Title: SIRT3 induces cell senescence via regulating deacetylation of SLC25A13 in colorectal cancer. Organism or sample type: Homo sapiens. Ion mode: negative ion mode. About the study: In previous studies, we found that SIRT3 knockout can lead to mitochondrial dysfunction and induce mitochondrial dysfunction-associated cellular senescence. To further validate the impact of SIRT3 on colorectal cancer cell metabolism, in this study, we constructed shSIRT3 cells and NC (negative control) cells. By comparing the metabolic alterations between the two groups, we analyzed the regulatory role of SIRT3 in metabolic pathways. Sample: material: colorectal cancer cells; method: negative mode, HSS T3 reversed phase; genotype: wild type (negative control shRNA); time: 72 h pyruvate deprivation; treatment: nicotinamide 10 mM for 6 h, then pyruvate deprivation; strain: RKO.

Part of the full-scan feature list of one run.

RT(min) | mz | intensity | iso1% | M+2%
0.09 | 186.896 | 3.2e5 | - | -
0.09 | 335.860 | 2.7e5 | - | -
0.12 | 195.905 | 2.9e5 | - | -
0.14 | 216.875 | 9.0e5 | - | -
0.14 | 239.902 | 3.3e5 | - | -
0.17 | 122.023 | 1.2e6 | - | -
0.17 | 129.017 | 1.0e6 | - | -
0.17 | 131.033 | 8.6e5 | - | -
0.19 | 189.930 | 9.8e5 | - | -
0.19 | 362.874 | 3.9e5 | - | -
0.19 | 248.921 | 3.1e5 | - | -
0.21 | 96.968 | 1.3e6 | - | -
0.21 | 245.893 | 1.0e6 | - | -
0.21 | 247.891 | 1.8e5 | - | -
0.22 | 338.857 | 6.5e5 | - | -
0.22 | 187.940 | 2.9e5 | - | -
0.22 | 310.863 | 2.2e5 | - | -
0.22 | 80.915 | 1.7e5 | - | -
0.22 | 355.848 | 1.7e5 | - | -
0.22 | 228.903 | 1.7e5 | - | -
0.26 | 122.023 | 1.1e6 | - | -
0.26 | 145.049 | 6.7e5 | - | -
0.26 | 91.919 | 1.8e5 | - | -
0.27 | 305.859 | 2.1e5 | - | -
0.27 | 124.893 | 2.0e5 | - | -
0.27 | 455.785 | 1.7e5 | - | -
0.29 | 224.907 | 8.0e5 | - | -
0.29 | 90.932 | 7.2e5 | - | -
0.29 | 209.917 | 4.3e5 | - | -
0.29 | 211.913 | 2.1e5 | - | -
0.31 | 116.927 | 1.6e6 | - | -
0.31 | 309.855 | 8.9e5 | - | -
0.31 | 194.923 | 7.6e5 | - | -
0.31 | 226.908 | 3.7e5 | - | -
0.32 | 307.855 | 1.6e6 | - | -
0.32 | 324.845 | 3.7e5 | - | -
0.32 | 240.901 | 3.3e5 | - | -
0.32 | 342.853 | 1.7e5 | - | -
0.34 | 306.858 | 2.6e5 | - | -
0.36 | 134.045 | 1.6e6 | - | -
0.38 | 192.927 | 1.9e6 | - | -
0.38 | 96.968 | 1.4e6 | - | -
0.38 | 89.924 | 4.4e5 | - | -
0.38 | 92.927 | 3.2e5 | - | -
0.38 | 285.907 | 1.7e5 | - | -
0.41 | 101.023 | 1.9e6 | - | -
0.41 | 91.002 | 1.0e6 | - | -
0.46 | 500.783 | 1.9e5 | - | -
0.51 | 103.918 | 1.3e6 | - | -
0.51 | 96.968 | 1.3e6 | - | -
0.51 | 224.920 | 1.1e6 | - | -
0.51 | 96.958 | 9.4e5 | - | -
0.51 | 242.886 | 8.1e5 | - | -
0.51 | 123.945 | 7.2e5 | - | -
0.51 | 259.876 | 4.7e5 | - | -
0.51 | 348.858 | 4.2e5 | - | -
0.51 | 269.905 | 3.4e5 | - | -
0.51 | 241.910 | 3.1e5 | - | -
0.51 | 241.891 | 2.7e5 | - | -
0.51 | 350.857 | 1.8e5 | - | -
0.51 | 278.852 | 1.7e5 | - | -
0.52 | 252.915 | 1.7e6 | - | -
0.52 | 352.852 | 1.2e6 | - | -
0.52 | 233.929 | 6.1e5 | - | -
0.52 | 205.934 | 4.5e5 | - | -
0.52 | 311.851 | 3.8e5 | - | -
0.52 | 146.921 | 3.1e5 | - | -
0.52 | 324.857 | 2.9e5 | - | -
0.52 | 153.054 | 2.2e5 | - | -
0.52 | 261.874 | 1.6e5 | - | -
0.52 | 276.867 | 1.6e5 | - | -
0.54 | 326.845 | 2.9e5 | - | -
0.54 | 232.930 | 2.5e5 | - | -
0.54 | 231.881 | 1.8e5 | - | -
0.56 | 96.968 | 1.2e6 | - | -
0.56 | 369.842 | 2.3e5 | - | -
0.56 | 233.945 | 2.2e5 | - | -
0.56 | 261.850 | 1.6e5 | - | -
0.57 | 237.929 | 1.8e5 | - | -
0.61 | 134.045 | 1.6e6 | - | -
0.62 | 101.023 | 1.9e6 | - | -
0.62 | 91.002 | 9.8e5 | - | -
0.64 | 234.854 | 4.6e5 | - | -
0.64 | 211.945 | 4.3e5 | - | -
0.64 | 265.876 | 2.9e5 | - | -
0.64 | 421.835 | 2.9e5 | - | -
0.64 | 244.883 | 2.7e5 | - | -
0.64 | 165.938 | 2.4e5 | - | -
0.64 | 423.835 | 1.9e5 | - | -
0.64 | 466.832 | 1.8e5 | - | -
0.64 | 338.888 | 1.7e5 | - | -
0.66 | 290.948 | 1.8e6 | - | -
0.66 | 304.907 | 1.7e6 | 20 | 75
0.66 | 148.948 | 1.4e6 | - | -
0.66 | 150.945 | 7.0e5 | - | -
0.66 | 232.857 | 6.6e5 | - | -
0.66 | 321.910 | 6.0e5 | - | -
0.66 | 292.895 | 5.5e5 | - | -
0.66 | 321.898 | 4.1e5 | 26 | -
0.66 | 200.951 | 4.1e5 | - | -
0.66 | 317.916 | 4.0e5 | - | -
0.66 | 128.966 | 3.3e5 | - | -
0.66 | 294.878 | 2.9e5 | - | -
0.66 | 273.910 | 2.0e5 | - | -
0.66 | 278.913 | 1.6e5 | - | -
0.67 | 156.961 | 1.3e6 | 10 | -
0.67 | 244.963 | 9.1e5 | - | -
0.67 | 102.987 | 8.4e5 | - | -
0.67 | 114.987 | 6.3e5 | - | -
0.67 | 303.911 | 3.8e5 | - | -
0.69 | 146.964 | 7.1e5 | - | -
0.69 | 275.917 | 2.4e5 | - | -
0.71 | 156.974 | 1.8e6 | - | -
0.71 | 770.862 | 1.6e6 | 31 | -
0.71 | 401.924 | 1.1e6 | - | -
0.71 | 469.911 | 1.1e6 | - | -
0.71 | 537.900 | 9.9e5 | - | -
0.71 | 838.849 | 9.7e5 | - | -
0.71 | 290.933 | 9.3e5 | - | -
0.71 | 605.887 | 7.3e5 | - | -
0.71 | 718.849 | 3.4e5 | - | -
0.71 | 514.887 | 3.1e5 | - | -
0.72 | 815.853 | 1.8e6 | - | -
0.72 | 849.846 | 1.6e6 | 36 | -
0.72 | 713.872 | 1.5e6 | - | -
0.72 | 781.859 | 1.4e6 | 55 | -
0.72 | 917.834 | 1.1e6 | - | -
0.72 | 985.821 | 9.6e5 | - | -
0.72 | 823.840 | 8.9e5 | 54 | -
0.72 | 224.961 | 8.2e5 | - | -
0.72 | 380.902 | 7.9e5 | - | -
0.72 | 510.879 | 7.6e5 | - | -
0.72 | 358.921 | 7.1e5 | - | -
0.72 | 112.988 | 6.7e5 | - | -
0.72 | 816.354 | 6.4e5 | - | -
0.72 | 952.328 | 5.5e5 | - | -
0.72 | 986.323 | 4.4e5 | - | -
0.72 | 782.826 | 4.4e5 | - | -
0.72 | 84.989 | 4.3e5 | - | -
0.72 | 650.861 | 3.9e5 | - | -
0.72 | 582.874 | 3.5e5 | - | -
0.72 | 292.949 | 2.7e5 | - | -
0.72 | 292.986 | 2.7e5 | - | -
0.72 | 553.020 | 2.4e5 | - | -
0.74 | 883.840 | 1.4e6 | 29 | -
0.74 | 747.866 | 1.4e6 | 53 | -
0.74 | 951.827 | 1.3e6 | - | -
0.74 | 679.879 | 1.1e6 | - | -
0.74 | 645.885 | 8.7e5 | - | -
0.74 | 925.821 | 8.5e5 | 73 | -
0.74 | 374.905 | 8.3e5 | - | -
0.74 | 721.860 | 7.1e5 | - | -
0.74 | 448.889 | 6.9e5 | - | -
0.74 | 790.843 | 6.5e5 | - | -
0.74 | 714.373 | 6.2e5 | - | -
0.74 | 850.348 | 6.1e5 | 93 | -
0.74 | 621.008 | 5.3e5 | - | -
0.74 | 1020.315 | 4.5e5 | - | -
0.74 | 918.336 | 3.9e5 | - | -
0.74 | 142.994 | 2.8e5 | - | -
0.75 | 963.326 | 2.0e6 | 70 | -
0.75 | 382.918 | 2.0e6 | - | -
0.75 | 869.333 | 2.0e6 | - | -
0.75 | 733.360 | 1.9e6 | - | -
0.75 | 801.347 | 1.8e6 | - | -
0.75 | 903.327 | 1.7e6 | - | -
0.75 | 997.319 | 1.7e6 | - | -
0.75 | 835.340 | 1.7e6 | - | -
0.75 | 658.887 | 1.6e6 | - | -
0.75 | 80.542 | 1.5e6 | - | -
0.75 | 937.321 | 1.5e6 | - | -
0.75 | 1031.314 | 1.5e6 | 80 | -
0.75 | 842.824 | 1.4e6 | - | -
0.75 | 1039.301 | 1.3e6 | - | -
0.75 | 586.879 | 1.3e6 | - | -
0.75 | 1019.481 | 1.1e6 | 97 | -
0.75 | 971.813 | 1.0e6 | - | -
0.75 | 978.799 | 9.9e5 | - | -
0.75 | 88.097 | 9.8e5 | - | -
0.75 | 606.869 | 9.7e5 | - | -
0.75 | 858.829 | 8.8e5 | - | -
0.75 | 578.867 | 8.2e5 | - | -
0.75 | 442.892 | 7.9e5 | - | -
0.75 | 891.827 | 7.5e5 | - | -
0.75 | 80.541 | 7.2e5 | - | -
0.75 | 631.379 | 6.9e5 | - | -
0.75 | 756.816 | 6.7e5 | - | -
0.75 | 626.871 | 6.4e5 | - | -
0.75 | 775.341 | 6.4e5 | - | -
0.75 | 945.808 | 6.1e5 | - | -
0.75 | 1042.811 | 6.1e5 | - | -
0.75 | 809.334 | 6.0e5 | 145 | -
0.75 | 620.843 | 5.7e5 | - | -
0.75 | 714.840 | 5.3e5 | - | -
0.75 | 979.302 | 5.3e5 | - | -
0.75 | 88.095 | 4.9e5 | - | -
0.75 | 1047.286 | 4.6e5 | 132 | -
0.75 | 485.033 | 3.3e5 | - | -
0.75 | 76.764 | 2.2e5 | - | -
0.76 | 128.958 | 1.8e6 | - | -
0.78 | 96.836 | 1.1e6 | - | -
0.80 | 306.918 | 2.1e6 | - | -
0.80 | 240.927 | 1.1e6 | - | -
0.80 | 308.915 | 7.6e5 | - | -
0.81 | 478.727 | 1.9e6 | - | -
0.81 | 398.787 | 1.9e6 | - | -
0.81 | 476.730 | 1.2e6 | - | -
0.81 | 400.784 | 1.0e6 | - | -
0.81 | 356.775 | 8.6e5 | - | -
0.81 | 310.797 | 8.5e5 | - | -
0.81 | 250.842 | 8.2e5 | - | -
0.81 | 592.649 | 7.4e5 | - | -
0.82 | 410.719 | 2.1e6 | - | -
0.82 | 414.803 | 2.1e6 | - | -
0.82 | 304.831 | 1.9e6 | - | -
0.82 | 172.940 | 1.7e6 | - | -
0.82 | 362.790 | 1.7e6 | - | -
0.82 | 412.806 | 1.7e6 | - | -
0.82 | 234.847 | 1.7e6 | - | -
0.82 | 470.675 | 1.6e6 | - | -
0.82 | 396.790 | 1.6e6 | - | -
0.82 | 514.657 | 1.5e6 | - | -
0.82 | 412.716 | 1.5e6 | - | -
0.82 | 296.820 | 1.5e6 | - | -
0.82 | 350.763 | 1.5e6 | - | -
0.82 | 302.834 | 1.4e6 | - | -
0.82 | 92.929 | 1.4e6 | - | -
0.82 | 380.739 | 1.4e6 | - | -
0.82 | 530.720 | 1.3e6 | - | -
0.82 | 472.692 | 1.3e6 | - | -
0.82 | 584.593 | 1.3e6 | - | -
0.82 | 536.686 | 1.3e6 | - | -
0.82 | 480.724 | 1.2e6 | - | -
0.82 | 466.729 | 1.2e6 | - | -
0.82 | 164.908 | 1.2e6 | - | -
0.82 | 379.740 | 1.2e6 | - | -
0.82 | 528.633 | 1.2e6 | - | -
0.82 | 470.764 | 1.2e6 | - | -
0.82 | 804.447 | 1.1e6 | - | -
0.82 | 232.896 | 9.3e5 | - | -
0.82 | 368.756 | 9.1e5 | - | -
0.82 | 418.750 | 9.0e5 | - | -
0.82 | 538.683 | 8.7e5 | - | -
0.82 | 244.876 | 8.4e5 | - | -
0.82 | 366.758 | 8.1e5 | - | -
0.82 | 628.576 | 8.1e5 | - | -
0.82 | 92.955 | 8.1e5 | - | -
0.82 | 534.689 | 8.0e5 | - | -
0.82 | 441.716 | 7.4e5 | - | -
0.82 | 524.660 | 7.3e5 | - | -
0.82 | 438.721 | 6.7e5 | - | -
0.82 | 414.713 | 6.7e5 | - | -
0.82 | 482.677 | 6.5e5 | - | -
0.82 | 626.579 | 6.1e5 | - | -
0.82 | 494.702 | 5.6e5 | - | -
0.82 | 590.606 | 5.5e5 | - | -
0.82 | 532.647 | 4.4e5 | - | -
0.84 | 468.677 | 2.0e6 | - | -
0.84 | 354.758 | 1.8e6 | - | -
0.84 | 398.739 | 1.6e6 | - | -
0.84 | 586.591 | 1.5e6 | - | -
0.84 | 526.635 | 1.4e6 | - | -
0.84 | 414.734 | 1.3e6 | - | -
0.84 | 381.737 | 1.2e6 | - | -
0.84 | 566.624 | 1.1e6 | - | -
0.84 | 497.654 | 6.3e5 | - | -
0.84 | 308.800 | 5.9e5 | - | -
0.85 | 408.743 | 2.1e6 | - | -
0.85 | 792.422 | 1.8e6 | - | -
0.85 | 508.667 | 1.5e6 | - | -
0.85 | 796.416 | 1.4e6 | - | -
0.85 | 486.666 | 1.4e6 | - | -
0.85 | 810.394 | 1.4e6 | - | -
0.85 | 584.615 | 1.4e6 | - | -
0.85 | 288.768 | 1.4e6 | - | -
0.85 | 224.818 | 1.2e6 | - | -
0.85 | 644.572 | 1.2e6 | - | -
0.85 | 92.923 | 1.2e6 | - | -
0.85 | 397.728 | 1.1e6 | - | -
0.85 | 588.609 | 1.1e6 | - | -
0.85 | 484.671 | 1.1e6 | - | -
0.85 | 399.725 | 1.0e6 | - | -
0.85 | 544.625 | 1.0e6 | - | -
0.85 | 798.413 | 9.6e5 | - | -
0.85 | 602.585 | 9.6e5 | - | -
0.85 | 808.396 | 9.4e5 | - | -
0.85 | 156.876 | 9.3e5 | - | -
0.85 | 332.749 | 9.2e5 | - | -
0.85 | 542.630 | 8.5e5 | - | -
0.85 | 346.726 | 8.4e5 | - | -
0.85 | 660.545 | 8.3e5 | - | -
0.85 | 92.897 | 8.0e5 | - | -
0.85 | 458.695 | 7.8e5 | - | -
0.85 | 373.842 | 7.7e5 | - | -
0.85 | 439.719 | 7.6e5 | - | -
0.85 | 498.677 | 7.5e5 | - | -
0.85 | 428.709 | 6.4e5 | - | -
0.85 | 546.623 | 5.7e5 | - | -
0.85 | 94.893 | 4.8e5 | - | -
0.87 | 506.672 | 2.1e6 | - | -
0.87 | 440.678 | 2.1e6 | - | -
0.87 | 586.613 | 1.9e6 | - | -
0.87 | 520.601 | 1.9e6 | - | -
0.87 | 226.815 | 1.8e6 | - | -
0.87 | 344.729 | 1.8e6 | - | -
0.87 | 498.637 | 1.8e6 | - | -
0.87 | 518.605 | 1.7e6 | - | -
0.87 | 214.835 | 1.7e6 | - | -
0.87 | 506.624 | 1.7e6 | - | -
0.87 | 466.701 | 1.6e6 | - | -
0.87 | 574.566 | 1.6e6 | - | -
0.87 | 460.646 | 1.6e6 | - | -
0.87 | 398.727 | 1.5e6 | - | -
0.87 | 400.690 | 1.5e6 | - | -
0.87 | 274.791 | 1.5e6 | - | -
0.87 | 485.665 | 1.4e6 | - | -
0.87 | 458.649 | 1.3e6 | - | -
0.87 | 168.856 | 1.3e6 | - | -
0.87 | 228.812 | 1.2e6 | - | -
0.87 | 580.557 | 1.2e6 | - | -
0.87 | 340.735 | 1.2e6 | - | -
0.87 | 462.643 | 1.1e6 | - | -
0.87 | 812.390 | 1.1e6 | - | -
0.87 | 516.608 | 1.1e6 | - | -
0.87 | 646.568 | 1.1e6 | - | -
0.87 | 166.859 | 1.1e6 | - | -
0.87 | 515.643 | 1.0e6 | - | -
0.87 | 520.649 | 1.0e6 | - | -
0.87 | 642.574 | 9.5e5 | - | -
0.87 | 556.594 | 8.9e5 | - | -
0.87 | 566.580 | 8.7e5 | - | -
0.87 | 313.887 | 8.4e5 | - | -
0.87 | 494.650 | 7.7e5 | - | -
0.87 | 331.962 | 4.7e5 | - | -
0.87 | 393.907 | 4.6e5 | - | -
0.88 | 446.717 | 1.9e6 | - | -
0.88 | 181.964 | 1.8e6 | - | -
0.88 | 404.732 | 1.6e6 | - | -
0.88 | 467.943 | 1.5e6 | - | -
0.88 | 448.715 | 1.4e6 | - | -
0.88 | 94.921 | 1.2e6 | - | -
0.88 | 209.080 | 1.2e6 | - | -
0.88 | 530.650 | 1.2e6 | - | -
0.88 | 406.729 | 1.2e6 | - | -
0.88 | 402.735 | 9.5e5 | - | -
0.88 | 502.678 | 8.2e5 | - | -
0.88 | 315.883 | 8.1e5 | - | -
0.88 | 522.646 | 7.3e5 | - | -
0.88 | 426.713 | 7.1e5 | - | -
0.88 | 371.845 | 6.6e5 | - | -
0.88 | 532.695 | 6.5e5 | - | -
0.88 | 588.657 | 5.9e5 | - | -
0.88 | 220.031 | 5.8e5 | - | -
0.89 | 277.050 | 2.1e6 | - | -
0.89 | 233.967 | 2.1e6 | - | -
0.89 | 407.988 | 2.0e6 | 31 | 92
0.89 | 168.041 | 2.0e6 | - | -
0.89 | 168.026 | 2.0e6 | - | -
0.89 | 469.988 | 1.9e6 | - | -
0.89 | 298.113 | 1.8e6 | - | -
0.89 | 272.006 | 1.8e6 | - | -
0.89 | 255.928 | 1.7e6 | - | -
0.89 | 403.902 | 1.6e6 | - | -
0.89 | 174.044 | 1.5e6 | - | -
0.89 | 352.027 | 1.5e6 | - | -
0.89 | 348.771 | 1.3e6 | - | -
0.89 | 471.985 | 1.3e6 | - | -
0.89 | 261.962 | 1.3e6 | - | -
0.89 | 344.776 | 1.3e6 | - | -
0.89 | 235.964 | 1.2e6 | - | -
0.89 | 444.719 | 1.1e6 | - | -
0.89 | 189.987 | 1.0e6 | - | -
0.89 | 506.719 | 9.6e5 | - | -
0.89 | 257.925 | 9.3e5 | - | -
0.89 | 199.966 | 8.9e5 | - | -
0.89 | 280.034 | 8.9e5 | - | -
0.89 | 154.026 | 8.7e5 | - | -
0.89 | 461.861 | 7.4e5 | - | -
0.89 | 587.901 | 7.1e5 | - | -
0.89 | 183.961 | 6.8e5 | - | -
0.89 | 290.813 | 6.1e5 | - | -
0.89 | 528.701 | 5.9e5 | - | -
0.89 | 474.737 | 5.8e5 | - | -
0.89 | 435.842 | 5.3e5 | - | -
0.89 | 433.845 | 5.1e5 | - | -
0.89 | 303.001 | 4.6e5 | - | -
0.89 | 274.003 | 4.5e5 | - | -
0.89 | 112.894 | 3.6e5 | - | -
0.91 | 287.985 | 1.8e6 | - | -
0.91 | 286.818 | 1.6e6 | - | -
0.91 | 452.756 | 1.6e6 | - | -
0.91 | 288.815 | 1.6e6 | - | -
0.91 | 252.856 | 1.5e6 | - | -
0.91 | 412.029 | 1.4e6 | - | -
0.91 | 508.717 | 1.4e6 | - | -
0.91 | 354.826 | 1.3e6 | - | -
0.91 | 317.928 | 1.3e6 | - | -
0.91 | 385.962 | 1.3e6 | - | -
0.91 | 358.006 | 1.2e6 | - | -
0.91 | 228.859 | 1.1e6 | - | -
